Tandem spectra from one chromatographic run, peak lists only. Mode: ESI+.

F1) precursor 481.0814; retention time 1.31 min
msms = [
    (145.0497,54),
    (180.9743,243),
    (203.0187,66),
    (210.9861,259),
    (220.0695,76),
    (240.0237,56),
    (240.9972,348),
    (252.9929,49),
    (271.0061,76),
    (301.0181,999),
    (302.0205,86),
    (335.0332,44),
    (365.9535,46),
    (423.0429,52)
]

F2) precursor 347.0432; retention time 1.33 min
msms = [
    (84.0782,64),
    (110.9729,48),
    (131.0005,98),
    (151.0082,72),
    (158.9971,166),
    (166.9807,107),
    (170.9971,346),
    (177.0417,75),
    (191.0226,999),
    (191.9112,73),
    (203.0226,111),
    (209.0042,58),
    (219.0177,420),
    (254.9944,548)
]

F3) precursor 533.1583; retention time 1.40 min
msms = [
    (85.0282,61),
    (127.0408,43),
    (145.0497,80),
    (182.0356,92),
    (191.0398,207),
    (200.0441,187),
    (261.0265,57),
    (272.0671,202),
    (279.0410,31),
    (281.0728,999),
    (281.1388,35),
    (362.0990,230),
    (381.0696,78),
    (441.0916,81)
]

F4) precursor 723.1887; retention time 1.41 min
msms = [
    (261.0273,254),
    (270.0280,26),
    (273.0293,31),
    (275.9911,28),
    (321.0516,181),
    (333.0513,21),
    (336.0544,29),
    (351.0606,71),
    (381.0710,589),
    (423.0797,39),
    (441.0927,999),
    (442.0954,24),
    (513.1138,20),
    (603.1539,22)
]

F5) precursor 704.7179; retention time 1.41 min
msms = [
    (85.0271,28),
    (127.0393,48),
    (145.0515,62),
    (191.0396,91),
    (200.0439,77),
    (272.0665,301),
    (273.0657,26),
    (279.0412,24),
    (281.0724,686),
    (282.0752,31),
    (362.0984,999),
    (363.0988,75),
    (441.0911,26)
]

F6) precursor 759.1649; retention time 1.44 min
msms = [
    (231.0170,47),
    (243.0121,68),
    (261.0292,159),
    (315.9834,45),
    (321.0502,269),
    (381.0711,288),
    (382.0697,70),
    (417.0478,999),
    (418.0463,76),
    (423.0672,41),
    (441.0927,803),
    (442.0870,53),
    (501.1091,39),
    (723.1843,78)
]

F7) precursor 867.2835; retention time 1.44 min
msms = [
    (354.1105,43),
    (525.1660,76),
    (525.6689,55),
    (696.2278,304),
    (696.7264,227),
    (697.2208,57),
    (705.0616,6),
    (811.1965,11),
    (867.2823,999)
]

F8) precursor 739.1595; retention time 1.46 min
msms = [
    (98.0350,67),
    (204.9795,61),
    (216.9814,74),
    (233.9818,76),
    (235.9948,83),
    (240.9733,77),
    (277.0010,999),
    (277.0470,90),
    (278.0005,84),
    (295.0089,86),
    (307.0125,434),
    (379.0381,62),
    (397.0444,490),
    (398.0368,78)
]

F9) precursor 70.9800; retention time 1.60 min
msms = [
    (56.9643,82),
    (70.9812,999)
]

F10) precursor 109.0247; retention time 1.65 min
msms = [
    (77.0185,62),
    (79.0133,155),
    (80.9917,170),
    (81.0678,45),
    (84.9590,61),
    (87.0973,21),
    (90.9773,85),
    (99.9722,131),
    (101.0082,102),
    (107.0068,93),
    (109.0243,999)
]

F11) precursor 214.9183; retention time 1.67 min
msms = [
    (83.0216,320),
    (109.0295,82),
    (136.9296,211),
    (140.9156,93),
    (169.9786,111),
    (170.9260,64),
    (178.9004,62),
    (182.9361,314),
    (186.9668,92),
    (196.9219,80),
    (196.9421,75),
    (196.9678,140),
    (196.9863,206),
    (214.9192,999)
]

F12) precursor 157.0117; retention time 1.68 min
msms = [
    (70.0635,147),
    (78.9839,147),
    (82.9884,188),
    (82.9981,130),
    (83.0496,209),
    (89.9675,214),
    (110.9718,195),
    (112.9728,146),
    (120.9533,999),
    (121.0047,262),
    (129.0205,109),
    (138.9619,823),
    (139.0139,171),
    (144.9423,210)
]

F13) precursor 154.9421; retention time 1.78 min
msms = [
    (84.9586,159),
    (92.9917,50),
    (95.0077,128),
    (106.9521,95),
    (108.9858,47),
    (123.0036,852),
    (126.9875,81),
    (127.0345,29),
    (131.9548,130),
    (134.9367,88),
    (136.9314,999),
    (136.9768,205),
    (137.0264,76),
    (154.9415,498)
]

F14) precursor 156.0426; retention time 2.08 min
msms = [
    (84.9601,999),
    (86.9487,500),
    (89.9680,235),
    (95.0053,290),
    (96.0111,280),
    (96.9348,205),
    (98.9560,560),
    (112.0544,475),
    (119.9229,488),
    (119.9375,489),
    (124.0056,209),
    (138.9677,172),
    (147.9068,499),
    (156.0440,208)
]

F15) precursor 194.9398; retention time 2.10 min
msms = [
    (84.9578,403),
    (130.9662,999),
    (148.9751,369),
    (162.9121,252),
    (173.9272,372),
    (176.9705,713),
    (185.9193,974)
]

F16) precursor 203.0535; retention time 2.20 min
msms = [
    (84.9624,101),
    (97.0162,82),
    (104.9632,66),
    (110.9682,68),
    (110.9921,84),
    (113.0062,71),
    (122.9692,363),
    (129.1370,104),
    (136.9839,125),
    (152.9805,999),
    (166.9931,353),
    (170.9917,175),
    (184.8842,73),
    (184.9748,75)
]

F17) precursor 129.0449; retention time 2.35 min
msms = [
    (56.9428,877),
    (68.9820,548),
    (68.9977,394),
    (71.9301,203),
    (72.9370,477),
    (83.0081,291),
    (84.9598,611),
    (87.0096,105),
    (92.9458,72),
    (97.0055,999),
    (100.9311,192),
    (100.9534,138),
    (109.0221,265),
    (117.9359,114)
]

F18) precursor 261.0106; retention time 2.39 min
msms = [
    (68.9809,585),
    (83.0345,663),
    (101.0080,350),
    (109.0143,999),
    (112.9717,263),
    (127.0262,542),
    (129.0017,316),
    (146.9590,367),
    (147.9573,312),
    (153.0047,560),
    (155.0202,517),
    (159.9204,270),
    (171.0134,410),
    (181.0016,284)
]

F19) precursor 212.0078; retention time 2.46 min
msms = [
    (68.9999,514),
    (70.9950,735),
    (84.9613,659),
    (88.9524,581),
    (92.9919,845),
    (96.9946,748),
    (115.9904,618),
    (131.0225,562),
    (134.9779,688),
    (135.0009,970),
    (142.9785,521),
    (147.9938,999),
    (166.9637,411),
    (187.9950,400)
]

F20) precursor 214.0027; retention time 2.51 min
msms = [
    (167.9983,487),
    (168.0618,15),
    (170.9261,150),
    (181.9309,416),
    (181.9591,121),
    (182.9367,100),
    (191.9077,33),
    (195.9115,22),
    (195.9458,42),
    (196.8596,154),
    (196.9150,27),
    (214.0028,999)
]

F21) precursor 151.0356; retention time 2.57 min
msms = [
    (84.9599,65),
    (88.9944,55),
    (109.9503,106),
    (118.9402,69),
    (118.9836,119),
    (119.0074,171),
    (122.9474,56),
    (131.9673,115),
    (132.9041,81),
    (132.9573,275),
    (132.9660,182),
    (132.9924,155),
    (133.0236,367),
    (151.0352,999)
]

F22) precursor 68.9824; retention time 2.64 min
msms = [
    (53.3571,181),
    (68.9822,999)
]

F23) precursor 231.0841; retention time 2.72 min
msms = [
    (56.9638,180),
    (82.9797,182),
    (82.9990,321),
    (84.9600,999),
    (96.9961,182),
    (124.9921,817),
    (142.9472,185),
    (144.9668,224),
    (166.9616,348),
    (180.9811,401),
    (182.9336,354),
    (194.9701,251),
    (198.9415,633),
    (212.9506,209)
]

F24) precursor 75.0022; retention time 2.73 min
msms = [
    (56.9668,160),
    (56.9785,28),
    (75.0007,999)
]

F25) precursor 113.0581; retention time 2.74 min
msms = [
    (68.9807,12),
    (76.9987,76),
    (84.9599,245),
    (85.0274,15),
    (87.9362,59),
    (94.9395,23),
    (95.0084,243),
    (96.9494,47),
    (113.0573,999)
]

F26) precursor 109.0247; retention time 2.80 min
msms = [
    (60.9851,73),
    (66.0208,115),
    (74.8966,16),
    (76.9288,41),
    (77.0004,56),
    (77.0312,13),
    (79.0139,388),
    (80.9454,51),
    (84.9625,19),
    (90.9755,24),
    (99.9639,14),
    (100.9448,102),
    (107.0086,38),
    (109.0251,999)
]

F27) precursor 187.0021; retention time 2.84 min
msms = [
    (98.9766,115),
    (98.9937,247),
    (108.9705,224),
    (113.0176,197),
    (115.0243,233),
    (121.0023,114),
    (122.9699,151),
    (124.9667,660),
    (136.9354,463),
    (138.9801,999),
    (154.9357,238),
    (154.9754,206),
    (155.0198,237),
    (168.9969,309)
]

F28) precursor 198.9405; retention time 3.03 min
msms = [
    (68.9788,140),
    (84.9595,999),
    (104.9656,131),
    (120.9550,147),
    (124.8950,122),
    (125.0135,137),
    (134.9414,368),
    (148.9540,276),
    (150.9635,717),
    (152.9059,152),
    (152.9881,191),
    (154.9149,112),
    (166.9590,739),
    (198.9378,143)
]

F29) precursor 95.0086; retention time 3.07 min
msms = [
    (62.9810,13),
    (64.9965,35),
    (75.0027,89),
    (76.9605,55),
    (77.0015,88),
    (92.9930,170),
    (95.0086,999)
]

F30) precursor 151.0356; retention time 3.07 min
msms = [
    (72.9388,85),
    (73.0027,246),
    (78.9857,118),
    (84.9578,264),
    (86.9554,165),
    (86.9910,249),
    (88.9984,424),
    (103.0137,999),
    (104.9922,188),
    (116.9275,197),
    (118.9191,115),
    (119.0068,492),
    (122.9903,76),
    (133.0227,687)
]

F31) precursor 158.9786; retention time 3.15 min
msms = [
    (84.9605,999),
    (84.9945,71),
    (86.9745,150),
    (93.9990,466),
    (94.9992,481),
    (98.9946,86),
    (112.9704,184),
    (114.9519,275),
    (114.9890,905),
    (123.9823,123),
    (130.9217,94),
    (130.9820,72),
    (140.9613,96),
    (158.9807,84)
]

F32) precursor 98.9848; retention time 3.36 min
msms = [
    (61.0279,166),
    (69.9830,14),
    (70.9793,624),
    (78.9852,23),
    (80.9715,28),
    (89.9777,78),
    (98.9842,999)
]

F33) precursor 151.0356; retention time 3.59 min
msms = [
    (61.0395,53),
    (86.9567,37),
    (88.9976,66),
    (118.9811,63),
    (119.0119,76),
    (132.9053,78),
    (132.9713,68),
    (132.9946,75),
    (133.0249,304),
    (133.0818,59),
    (133.1259,20),
    (134.9760,131),
    (142.9194,33),
    (151.0366,999)
]

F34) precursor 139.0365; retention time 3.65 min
msms = [
    (75.0003,36),
    (88.9526,114),
    (95.0883,88),
    (102.9706,66),
    (104.9344,138),
    (106.9597,73),
    (107.0289,143),
    (108.9261,51),
    (115.9654,95),
    (120.9785,210),
    (121.0074,261),
    (121.0308,107),
    (121.0452,46),
    (139.0378,999)
]

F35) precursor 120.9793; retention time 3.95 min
msms = [
    (61.0417,45),
    (84.9602,919),
    (88.9528,751),
    (92.9025,21),
    (93.0142,156),
    (102.9711,999),
    (103.0073,249),
    (120.9793,110)
]

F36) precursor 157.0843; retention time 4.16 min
msms = [
    (80.9652,612),
    (82.9883,154),
    (84.8890,819),
    (84.9592,147),
    (84.9688,92),
    (90.9951,764),
    (94.9364,999),
    (111.0073,450),
    (115.0293,243),
    (115.0597,125),
    (117.9311,297),
    (121.0054,398),
    (138.9504,471),
    (138.9668,442)
]

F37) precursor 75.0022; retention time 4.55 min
msms = [
    (50.9725,117),
    (59.2824,24),
    (65.9544,258),
    (65.9920,12),
    (75.0016,999)
]

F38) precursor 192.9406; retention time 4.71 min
msms = [
    (118.9452,48),
    (128.9665,231),
    (132.9052,35),
    (146.9371,58),
    (146.9781,412),
    (147.0239,44),
    (160.9787,105),
    (160.9972,45),
    (161.0205,92),
    (161.2000,30),
    (174.9737,83),
    (175.0436,113),
    (176.9424,125),
    (192.9409,999)
]

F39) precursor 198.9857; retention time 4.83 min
msms = [
    (84.9600,999),
    (102.9465,53),
    (104.9658,62),
    (109.0132,70),
    (109.0643,80),
    (120.9533,369),
    (124.9405,81),
    (135.0024,86),
    (137.0385,110),
    (150.9652,291),
    (154.9165,69),
    (166.9582,262),
    (178.9505,52),
    (180.9035,87)
]

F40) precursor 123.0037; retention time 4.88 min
msms = [
    (78.9864,103),
    (90.9798,235),
    (91.0215,10),
    (95.0080,221),
    (104.9678,133),
    (106.9634,37),
    (120.9558,26),
    (123.0036,999)
]

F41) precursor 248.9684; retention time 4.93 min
msms = [
    (83.0203,147),
    (185.0070,72),
    (198.9426,198),
    (204.9343,172),
    (216.9057,144),
    (216.9369,302),
    (217.9316,130),
    (230.8952,186),
    (230.9565,999),
    (232.0587,58),
    (232.9058,152),
    (239.9272,239),
    (239.9437,180),
    (248.9675,648)
]

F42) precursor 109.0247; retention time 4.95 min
msms = [
    (56.9917,121),
    (57.9883,152),
    (58.9525,139),
    (59.0057,94),
    (68.9838,144),
    (76.9267,264),
    (76.9981,999),
    (77.0699,36),
    (79.0121,684),
    (82.9572,59),
    (84.9914,44),
    (89.0181,49),
    (95.0063,50),
    (105.0043,104)
]

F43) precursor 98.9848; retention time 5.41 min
msms = [
    (61.0292,39),
    (70.9436,35),
    (70.9804,792),
    (80.9733,21),
    (89.9780,128),
    (98.9846,999)
]

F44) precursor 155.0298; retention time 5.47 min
msms = [
    (56.9657,93),
    (75.0018,297),
    (76.9963,229),
    (78.9827,98),
    (79.0131,86),
    (84.9603,216),
    (90.9029,159),
    (90.9765,133),
    (92.9950,172),
    (95.0089,999),
    (106.9526,419),
    (118.9364,110),
    (123.0053,323),
    (124.9632,291)
]

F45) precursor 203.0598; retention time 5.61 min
msms = [
    (56.9636,111),
    (84.9598,369),
    (100.9914,116),
    (120.9535,109),
    (122.9696,309),
    (128.9838,90),
    (135.9373,121),
    (136.9824,375),
    (138.9639,212),
    (139.0429,80),
    (152.9800,999),
    (166.9935,338),
    (170.9895,274),
    (185.0084,192)
]

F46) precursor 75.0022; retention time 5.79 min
msms = [
    (58.0352,49),
    (65.9548,123),
    (75.0014,999)
]

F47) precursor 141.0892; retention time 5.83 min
msms = [
    (68.9819,190),
    (76.9286,177),
    (79.0138,469),
    (79.0410,31),
    (96.9287,999),
    (104.9996,451),
    (118.9189,326),
    (122.9525,247),
    (141.0906,675)
]

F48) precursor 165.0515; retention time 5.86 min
msms = [
    (56.9421,692),
    (59.9700,255),
    (86.9539,441),
    (88.9684,764),
    (97.9555,237),
    (98.9562,490),
    (100.9324,999),
    (101.0063,287),
    (102.9701,279),
    (103.0138,358),
    (117.0293,234),
    (132.9585,251),
    (146.9169,247),
    (146.9591,596)
]

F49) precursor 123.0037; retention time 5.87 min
msms = [
    (90.9795,190),
    (93.0150,91),
    (95.0081,972),
    (95.0466,23),
    (97.9563,66),
    (102.9724,68),
    (106.9779,214),
    (113.9714,176),
    (123.0031,999)
]

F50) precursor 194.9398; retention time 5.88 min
msms = [
    (84.9613,192),
    (116.9844,106),
    (130.9658,537),
    (134.9402,28),
    (144.9956,153),
    (148.9604,226),
    (148.9997,59),
    (162.9343,49),
    (162.9912,639),
    (163.0194,134),
    (168.9062,161),
    (176.9656,353),
    (177.0276,197),
    (194.9359,999)
]

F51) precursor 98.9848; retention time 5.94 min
msms = [
    (58.9681,33),
    (70.9405,39),
    (70.9790,491),
    (71.0041,14),
    (80.9730,160),
    (89.9805,102),
    (98.9842,999)
]

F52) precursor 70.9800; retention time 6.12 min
msms = [
    (70.6444,10),
    (70.9806,101),
    (71.0492,999),
    (71.0805,22),
    (71.3556,10)
]

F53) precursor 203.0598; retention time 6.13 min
msms = [
    (71.0478,84),
    (84.9601,593),
    (100.9917,117),
    (122.9675,442),
    (128.9848,190),
    (131.9562,100),
    (138.9631,223),
    (146.9147,121),
    (152.9795,999),
    (156.9758,92),
    (157.0544,141),
    (166.9944,319),
    (170.9885,150),
    (203.0563,165)
]

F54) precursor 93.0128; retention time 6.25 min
msms = [
    (61.0318,19),
    (69.9849,36),
    (75.0016,160),
    (84.9618,44),
    (93.0125,999)
]

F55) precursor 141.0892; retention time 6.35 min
msms = [
    (79.0140,536),
    (80.9903,275),
    (81.0527,364),
    (84.9531,122),
    (85.9294,228),
    (96.0813,476),
    (101.9588,999),
    (108.9257,329),
    (109.0220,759),
    (120.9490,606),
    (120.9775,771),
    (122.9750,595),
    (122.9895,480),
    (126.9523,249)
]

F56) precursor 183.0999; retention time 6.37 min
msms = [
    (84.9576,310),
    (92.0054,618),
    (108.9333,596),
    (118.9207,403),
    (118.9658,999),
    (124.9613,326),
    (133.0236,692),
    (134.9989,235),
    (135.9034,614),
    (136.9301,834),
    (138.9710,229),
    (165.0905,379),
    (174.8785,375),
    (183.0979,371)
]

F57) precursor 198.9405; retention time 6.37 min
msms = [
    (84.9608,999),
    (88.9514,177),
    (100.9506,157),
    (120.9505,290),
    (124.9393,388),
    (135.0225,472),
    (136.9813,158),
    (138.9611,304),
    (148.9569,145),
    (150.9648,300),
    (166.9579,725),
    (180.9202,297),
    (180.9751,152),
    (198.9375,180)
]

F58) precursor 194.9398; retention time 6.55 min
msms = [
    (84.9597,999),
    (89.0008,48),
    (100.9886,62),
    (104.9595,93),
    (109.1016,83),
    (110.0697,45),
    (130.9469,119),
    (134.9411,75),
    (138.0632,48),
    (147.0223,121),
    (148.9564,145),
    (162.9409,120),
    (176.9626,94),
    (177.0283,68)
]

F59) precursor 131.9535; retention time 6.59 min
msms = [
    (68.9836,115),
    (84.9600,708),
    (85.9651,318),
    (87.9607,90),
    (99.9375,115),
    (101.0088,999),
    (101.9401,632),
    (102.0184,378),
    (103.9557,300),
    (114.9857,74),
    (115.9682,164),
    (115.9930,235),
    (122.9744,54),
    (129.9337,58)
]

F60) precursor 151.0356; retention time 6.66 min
msms = [
    (53.9926,140),
    (56.9398,110),
    (61.9490,138),
    (73.0037,102),
    (77.0384,135),
    (86.9579,315),
    (93.9880,99),
    (102.9675,102),
    (103.0154,999),
    (116.9296,130),
    (119.0111,265),
    (120.0105,111),
    (122.9467,116),
    (133.0246,295)
]

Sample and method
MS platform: 6545 Q-TOF LC/MS
Run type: blank
Dataset: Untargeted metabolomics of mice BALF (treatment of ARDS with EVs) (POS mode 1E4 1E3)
